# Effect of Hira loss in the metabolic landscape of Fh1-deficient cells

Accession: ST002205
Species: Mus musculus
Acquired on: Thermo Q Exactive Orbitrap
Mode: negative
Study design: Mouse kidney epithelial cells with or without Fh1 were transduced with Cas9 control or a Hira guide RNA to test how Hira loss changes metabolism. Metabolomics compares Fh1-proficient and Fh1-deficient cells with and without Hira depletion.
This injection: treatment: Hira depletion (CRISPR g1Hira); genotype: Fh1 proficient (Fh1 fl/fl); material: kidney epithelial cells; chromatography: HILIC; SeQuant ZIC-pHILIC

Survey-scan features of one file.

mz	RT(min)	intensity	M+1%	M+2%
383.101	11.21	1.6e5	-	-
221.013	11.21	1.5e5	-	-
573.211	11.21	1.2e5	-	-
363.075	11.21	9.6e4	-	-
564.168	11.21	9.3e4	-	-
156.031	11.21	9.1e4	-	-
91.778	11.21	9.1e4	-	-
263.039	11.21	8.4e4	-	-
166.015	11.23	8.0e5	12	-
258.983	11.23	6.9e5	-	-
351.071	11.23	6.8e5	-	-
147.049	11.23	3.8e5	14	-
360.012	11.23	3.6e5	-	-
113.025	11.23	3.5e5	-	-
157.015	11.23	2.5e5	-	-
125.025	11.23	2.2e5	-	-
445.084	11.23	1.9e5	-	-
205.053	11.23	1.9e5	-	-
417.189	11.23	1.9e5	-	-
306.063	11.23	1.5e5	-	-
231.051	11.23	1.3e5	-	-
352.997	11.23	1.1e5	-	-
155.002	11.23	1.1e5	-	-
225.077	11.23	1.1e5	-	-
224.093	11.23	1.1e5	-	-
135.030	11.23	9.9e4	-	-
243.063	11.23	9.3e4	-	-
554.159	11.23	8.9e4	-	-
257.067	11.23	8.5e4	-	-
260.981	11.25	6.6e5	-	-
346.057	11.25	5.5e5	13	-
253.051	11.25	5.4e5	-	-
212.963	11.25	4.0e5	-	-
261.073	11.25	3.8e5	-	-
80.917	11.25	3.5e5	-	-
300.050	11.25	3.4e5	-	-
478.091	11.25	3.1e5	-	-
278.982	11.25	2.0e5	-	-
259.083	11.25	1.8e5	-	-
88.988	11.25	1.7e5	-	-
244.119	11.25	1.5e5	-	-
141.003	11.25	1.3e5	-	-
438.985	11.25	1.2e5	-	-
185.093	11.25	1.1e5	-	-
354.073	11.25	1.1e5	-	-
238.128	11.25	1.0e5	-	-
188.093	11.25	9.7e4	-	-
193.036	11.27	4.0e5	-	-
329.125	11.27	3.7e5	-	-
326.962	11.27	2.7e5	-	-
125.900	11.27	2.2e5	-	-
171.041	11.27	1.4e5	-	-
418.173	11.27	1.3e5	-	-
216.060	11.27	1.2e5	-	-
159.078	11.27	9.8e4	-	-
189.077	11.27	9.3e4	-	-
226.109	11.27	8.8e4	-	-
73.029	11.29	6.7e5	-	-
183.975	11.29	5.6e5	-	-
241.072	11.29	1.8e5	-	-
128.036	11.31	9.5e5	-	-
74.025	11.31	2.5e5	-	-
217.072	11.31	1.4e5	-	-
227.093	11.31	1.4e5	-	-
258.039	11.33	6.7e5	-	-
80.965	11.33	3.5e5	-	-
164.036	11.33	2.0e5	-	-
175.061	11.33	1.1e5	-	-
121.030	11.35	1.1e6	-	-
239.017	11.35	8.8e5	8	9
73.029	11.35	8.8e5	-	-
84.009	11.35	8.4e5	-	-
172.025	11.35	4.3e5	-	-
191.998	11.35	1.2e5	-	-
254.104	11.35	1.0e5	-	-
94.993	11.35	9.4e4	-	-
245.104	11.35	9.4e4	-	-
78.959	11.36	6.6e5	-	-
178.816	11.36	1.2e5	-	-
145.124	11.36	1.0e5	-	-
263.098	11.36	8.3e4	-	-
323.029	11.38	5.8e5	13	-
133.014	11.38	3.9e5	-	-
103.004	11.38	3.8e5	-	-
260.089	11.38	1.5e5	-	-
103.040	11.38	1.3e5	-	-
335.080	11.38	1.2e5	-	-
235.954	11.38	1.1e5	-	-
132.868	11.38	9.4e4	-	-
176.818	11.38	9.0e4	-	-
274.105	11.40	4.8e5	-	-
251.004	11.40	4.1e5	-	-
163.025	11.40	2.0e5	-	-
254.883	11.40	1.6e5	-	-
250.008	11.40	1.1e5	-	-
195.906	11.40	1.0e5	-	-
232.925	11.40	8.9e4	-	-
328.982	11.42	2.4e5	-	-
125.900	11.42	2.2e5	-	-
173.009	11.42	1.7e5	-	-
325.945	11.42	1.3e5	-	-
228.958	11.44	5.1e5	-	-
317.029	11.44	4.5e5	-	-
129.033	11.44	4.0e5	-	-
342.957	11.44	2.8e5	-	-
402.923	11.44	1.7e5	-	-
420.934	11.44	1.4e5	-	-
302.029	11.44	9.1e4	-	-
209.013	11.46	3.2e5	19	-
341.005	11.46	3.0e5	-	-
313.045	11.46	2.6e5	-	-
360.017	11.46	1.4e5	-	-
558.066	11.46	1.2e5	-	-
354.060	11.46	1.0e5	-	-
357.000	11.46	9.7e4	-	-
371.039	11.46	8.8e4	-	-
493.028	11.46	8.4e4	-	-
398.956	11.48	7.3e5	-	-
309.006	11.48	4.7e5	-	-
268.917	11.48	2.4e5	-	-
380.027	11.48	1.8e5	-	-
380.946	11.48	1.5e5	-	-
266.741	11.48	1.4e5	-	-
789.143	11.48	1.3e5	-	-
180.067	11.48	9.4e4	-	-
219.165	11.48	8.7e4	-	-
326.935	11.48	8.6e4	-	-
416.967	11.48	8.5e4	-	-
421.118	11.50	1.8e5	-	-
201.017	11.50	1.1e5	-	-
120.981	11.52	3.0e5	-	-
151.521	11.52	2.9e5	-	-
288.007	11.52	1.8e5	-	-
517.114	11.52	1.5e5	-	-
107.934	11.52	1.2e5	-	-
151.007	11.52	1.2e5	-	-
839.093	11.52	1.0e5	-	-
129.092	11.54	9.3e5	-	-
421.065	11.54	4.7e5	-	-
232.011	11.54	3.4e5	-	-
125.900	11.54	2.6e5	-	-
684.053	11.54	2.1e5	26	-
393.096	11.54	1.9e5	-	-
817.112	11.54	1.8e5	40	-
604.131	11.54	1.0e5	-	-
710.050	11.54	8.9e4	-	-
211.026	11.54	8.8e4	-	-
224.790	11.54	8.2e4	-	-
628.058	11.56	2.6e5	-	-
138.020	11.58	8.4e5	8	-
99.009	11.58	5.3e5	-	-
322.045	11.58	9.2e4	-	-
210.009	11.58	9.0e4	-	-
344.977	11.60	2.2e5	-	-
613.142	11.62	9.4e5	22	7
124.041	11.62	3.0e5	-	-
100.986	11.62	2.5e5	-	-
130.999	11.62	1.0e5	-	-
446.092	11.62	1.0e5	-	-
343.068	11.64	1.8e5	-	-
206.997	11.65	3.8e5	-	-
130.096	11.65	1.0e5	-	-
233.078	11.67	1.0e6	9	-
121.030	11.67	1.0e6	-	-
76.970	11.67	3.3e5	-	-
201.077	11.67	1.9e5	-	-
234.062	11.67	1.3e5	-	-
222.792	11.67	1.2e5	-	-
90.971	11.67	1.1e5	-	-
160.025	11.67	9.9e4	-	-
175.061	11.67	9.7e4	-	-
146.046	11.69	8.3e5	-	-
145.062	11.69	2.4e5	-	-
329.125	11.69	1.8e5	-	-
232.925	11.69	1.5e5	-	-
154.037	11.69	1.3e5	-	-
206.047	11.69	9.3e4	-	-
132.868	11.69	9.1e4	-	-
245.104	11.69	8.3e4	-	-
103.999	11.71	8.3e5	-	-
306.990	11.71	4.7e5	-	-
116.929	11.71	4.6e5	-	-
78.919	11.71	3.6e5	-	-
80.917	11.71	3.3e5	-	-
154.948	11.71	2.3e5	-	-
195.906	11.71	2.1e5	-	-
235.954	11.71	1.9e5	-	-
272.884	11.71	1.8e5	-	-
328.059	11.71	1.6e5	-	-
536.097	11.71	1.4e5	-	-
208.935	11.71	1.4e5	-	-
201.041	11.71	1.4e5	-	-
326.125	11.71	1.3e5	-	-
173.958	11.71	1.2e5	-	-
304.061	11.71	1.2e5	-	-
88.988	11.71	1.2e5	-	-
259.083	11.71	1.0e5	-	-
296.115	11.71	1.0e5	-	-
83.266	11.71	9.9e4	-	-
155.002	11.71	9.5e4	-	-
266.089	11.71	8.8e4	-	-
216.088	11.71	8.7e4	-	-
215.093	11.71	8.7e4	-	-
240.144	11.71	8.4e4	-	-
246.074	11.73	3.0e5	-	-
252.925	11.73	2.9e5	-	-
259.023	11.73	1.5e5	-	-
152.987	11.73	1.1e5	-	-
461.161	11.73	9.2e4	-	-
265.149	11.75	2.6e5	-	-
268.740	11.75	1.6e5	-	-
167.002	11.75	1.2e5	-	-
213.186	11.75	9.1e4	-	-
194.937	11.77	7.4e5	-	-
326.990	11.77	6.9e5	-	-
266.968	11.77	6.4e5	-	-
197.895	11.77	2.8e5	-	-
236.984	11.77	2.3e5	-	-
178.885	11.77	2.2e5	-	-
182.997	11.77	1.8e5	-	-
198.992	11.77	1.7e5	-	-
363.126	11.77	1.6e5	-	-
347.040	11.77	1.6e5	-	-
234.969	11.77	1.2e5	-	-
194.901	11.77	1.1e5	-	-
94.038	11.77	9.5e4	-	-
96.965	11.79	5.0e5	-	-
231.028	11.79	3.7e5	-	-
82.030	11.81	9.5e4	-	-
280.036	11.83	1.0e6	-	-
176.927	11.83	4.4e5	-	-
475.991	11.83	4.0e5	-	-
319.037	11.83	2.1e5	-	-
135.945	11.83	1.8e5	-	-
139.051	11.83	1.6e5	-	-
572.791	11.83	1.6e5	-	-
176.951	11.83	1.3e5	-	-
502.032	11.83	1.3e5	-	-
176.875	11.83	1.0e5	-	-
221.061	11.85	8.5e5	-	-
488.878	11.85	8.3e5	-	-
406.036	11.85	6.4e5	-	-
255.913	11.85	4.5e5	-	-
175.947	11.85	3.7e5	-	-
198.918	11.85	3.7e5	-	-
432.857	11.85	3.1e5	-	-
234.914	11.85	2.8e5	-	-
398.887	11.85	2.7e5	-	-
296.870	11.85	1.7e5	-	-
505.989	11.85	1.5e5	-	-
601.989	11.85	1.4e5	-	-
314.906	11.87	9.8e5	-	-
216.929	11.87	9.4e5	-	-
378.013	11.87	3.6e5	-	-
586.856	11.87	3.6e5	-	-
73.232	11.87	2.1e5	-	-
249.171	11.87	1.8e5	-	-
136.962	11.87	1.7e5	-	-
634.747	11.87	1.6e5	-	-
156.936	11.87	1.3e5	-	-
237.903	11.87	1.3e5	-	-
404.054	11.89	9.0e5	15	-
314.881	11.89	7.3e5	9	-
129.033	11.89	6.2e5	-	-
394.847	11.89	5.6e5	-	-
652.757	11.89	3.2e5	-	-
256.911	11.89	2.6e5	-	-
256.918	11.89	1.7e5	-	-
325.875	11.89	1.5e5	-	-
428.027	11.89	1.2e5	-	-
96.966	11.91	9.9e5	-	-
129.092	11.91	9.6e5	-	-
194.939	11.91	9.6e5	-	-
610.801	11.91	9.2e5	-	-
504.013	11.91	4.0e5	-	-
96.995	11.91	3.4e5	-	-
474.814	11.91	3.4e5	-	-
316.869	11.91	2.9e5	-	-
169.850	11.91	2.6e5	-	-
140.977	11.91	1.9e5	-	-
554.780	11.91	1.8e5	-	-
132.947	11.91	1.8e5	-	-
195.020	11.91	1.8e5	-	-
96.967	11.92	1.1e6	-	-
412.883	11.92	6.9e5	-	-
71.014	11.92	6.7e5	-	-
524.000	11.92	4.1e5	-	-
684.832	11.92	2.1e5	-	-
352.891	11.92	2.0e5	-	-
167.852	11.92	2.0e5	-	-
96.981	11.92	1.9e5	-	-
534.806	11.92	1.6e5	-	-
96.958	11.92	1.4e5	-	-
573.967	11.92	1.3e5	-	-
170.083	11.92	1.3e5	-	-
96.973	11.94	9.0e5	-	-
185.155	11.94	2.6e5	-	-
96.944	11.94	2.4e5	-	-
322.045	11.94	1.9e5	-	-
732.724	11.94	1.5e5	-	-
444.830	11.94	1.3e5	-	-
133.008	11.96	9.2e5	-	-
118.952	11.96	4.0e5	-	-
133.007	11.96	3.5e5	-	-
132.997	11.96	1.6e5	-	-
87.009	11.98	5.9e5	-	-
72.993	11.98	2.0e5	-	-
496.864	11.98	1.4e5	-	-
274.026	12.00	7.2e5	-	-
238.977	12.00	4.9e5	-	-
116.080	12.00	2.2e5	-	-
135.082	12.00	1.5e5	-	-
416.852	12.00	1.4e5	-	-
80.965	12.02	3.0e5	-	-
782.808	12.02	1.1e5	-	-
259.023	12.04	9.9e5	-	-
133.022	12.04	4.2e5	-	-
100.040	12.04	1.7e5	-	-
133.026	12.04	8.8e4	-	-
203.068	12.06	3.8e5	-	-
357.000	12.06	2.9e5	-	-
132.974	12.06	2.8e5	-	-
261.039	12.06	2.1e5	-	-
105.019	12.06	2.0e5	-	-
149.097	12.06	1.3e5	-	-
94.038	12.08	1.1e5	-	-
229.072	12.08	9.2e4	-	-
482.962	12.08	9.1e4	-	-
172.143	12.10	1.9e5	-	-
140.036	12.10	1.5e5	-	-
200.944	12.10	1.2e5	-	-
292.941	12.10	1.0e5	-	-
192.067	12.10	9.7e4	-	-
87.045	12.12	1.0e6	-	-
129.033	12.12	6.6e5	-	-
489.995	12.12	1.5e5	-	-
139.051	12.12	1.5e5	-	-
359.016	12.12	1.1e5	-	-
103.999	12.14	4.2e5	-	-
182.997	12.14	1.6e5	-	-
114.020	12.14	1.3e5	-	-
215.010	12.16	1.7e5	-	-
172.025	12.16	1.6e5	-	-
123.057	12.16	1.3e5	-	-
572.790	12.16	1.0e5	-	-
194.082	12.16	9.4e4	-	-
241.012	12.17	3.9e5	-	-
338.989	12.17	2.3e5	-	-
88.004	12.17	1.1e5	-	-
96.966	12.19	4.4e5	-	-
266.741	12.19	1.8e5	-	-
323.029	12.19	1.5e5	-	-
107.050	12.21	1.0e5	-	-
189.052	12.23	8.5e5	8	-
141.092	12.23	1.3e5	-	-
93.035	12.25	1.0e6	-	-
266.968	12.25	5.8e5	-	-
80.965	12.25	3.2e5	-	-
608.837	12.25	1.2e5	-	-
364.945	12.25	8.2e4	-	-
535.038	12.27	2.0e5	-	-
268.740	12.27	1.6e5	-	-
289.034	12.31	4.5e5	10	-
135.945	12.31	2.3e5	-	-
387.011	12.31	1.4e5	-	-
135.971	12.31	1.2e5	-	-
102.020	12.31	9.3e4	-	-
480.983	12.33	9.6e5	13	-
289.116	12.33	2.4e5	-	-
110.025	12.33	2.3e5	-	-
363.126	12.33	1.9e5	-	-
761.003	12.33	8.3e4	-	-
282.021	12.37	6.1e5	-	-
98.967	12.37	2.3e5	-	-
663.026	12.37	2.1e5	-	-
141.264	12.37	1.6e5	-	-
282.522	12.37	9.4e4	-	-
685.008	12.37	9.3e4	-	-
125.900	12.39	1.9e5	-	-
252.925	12.39	1.3e5	-	-
601.989	12.39	1.2e5	-	-
253.087	12.39	8.9e4	-	-
102.038	12.39	8.3e4	-	-
265.148	12.41	2.9e5	-	-
172.993	12.41	1.1e5	-	-
136.992	12.43	7.0e5	-	-
268.998	12.43	1.4e5	-	-
225.008	12.43	1.4e5	-	-
137.941	12.43	1.2e5	-	-
281.979	12.45	2.8e5	-	-
379.956	12.45	9.1e4	-	-
197.895	12.46	5.4e5	16	-
234.969	12.46	1.1e5	-	-
236.984	12.48	2.9e5	-	-
273.013	12.48	2.7e5	-	-
510.861	12.48	1.9e5	-	-
273.004	12.48	1.2e5	-	-
129.092	12.50	9.3e5	-	-
178.885	12.52	5.3e5	-	-
523.059	12.52	1.3e5	-	-
